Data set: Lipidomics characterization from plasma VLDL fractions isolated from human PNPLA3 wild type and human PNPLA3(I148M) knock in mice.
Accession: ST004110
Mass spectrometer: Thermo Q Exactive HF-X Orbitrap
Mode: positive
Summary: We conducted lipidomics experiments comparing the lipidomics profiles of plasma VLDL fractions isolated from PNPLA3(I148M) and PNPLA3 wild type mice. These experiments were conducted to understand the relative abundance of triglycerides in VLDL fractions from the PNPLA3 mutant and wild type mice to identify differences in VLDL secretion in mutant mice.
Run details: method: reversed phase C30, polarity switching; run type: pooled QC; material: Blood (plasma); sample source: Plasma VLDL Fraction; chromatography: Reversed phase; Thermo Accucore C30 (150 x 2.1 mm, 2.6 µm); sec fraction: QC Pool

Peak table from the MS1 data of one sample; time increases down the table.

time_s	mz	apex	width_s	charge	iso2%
453	771.9456	2.8e5	10	-	-
453	283.1207	2.2e5	13	-	-
453	339.3445	2.0e5	34	-	-
454	429.0879	1.0e6	13	1	-
454	786.1829	6.9e5	14	1	-
454	563.1641	5.7e5	11	-	-
454	357.0664	2.9e5	11	-	-
454	285.0998	2.4e5	13	-	-
454	503.1066	8.2e5	13	-	-
454	725.1621	6.0e5	11	-	-
454	819.2451	5.8e5	19	1	-
454	855.2736	5.3e5	11	-	-
454	818.2782	4.2e5	15	-	-
454	382.0438	2.8e5	10	-	-
454	491.1430	2.7e5	9	-	-
454	267.0892	2.4e5	8	-	-
454	776.6240	2.1e5	8	-	-
454	389.1109	2.0e5	14	-	-
455	447.1162	5.8e5	13	1	-
455	345.0665	5.4e5	12	-	-
455	299.0611	5.0e5	10	-	-
455	302.5598	3.3e5	5	-	-
455	419.0850	3.0e5	13	-	-
455	505.1048	2.5e5	13	-	-
455	775.8407	2.2e5	12	-	-
455	329.0352	2.1e5	11	-	-
455	834.2918	1.9e5	3	-	-
455	417.1235	4.4e5	15	1	-
455	857.2712	3.4e5	11	-	-
455	564.1656	2.2e5	12	-	-
455	784.2264	2.0e5	11	-	-
456	779.3137	2.4e5	7	-	-
456	776.2984	9.0e5	13	1	44
456	521.1365	2.5e5	15	-	-
456	764.1787	2.2e5	17	-	-
457	415.0362	1.9e5	17	-	-
457	844.2578	6.1e5	14	1	-
457	214.2902	4.2e5	3	-	-
457	802.1567	3.0e5	14	1	-
457	819.2831	2.9e5	14	-	-
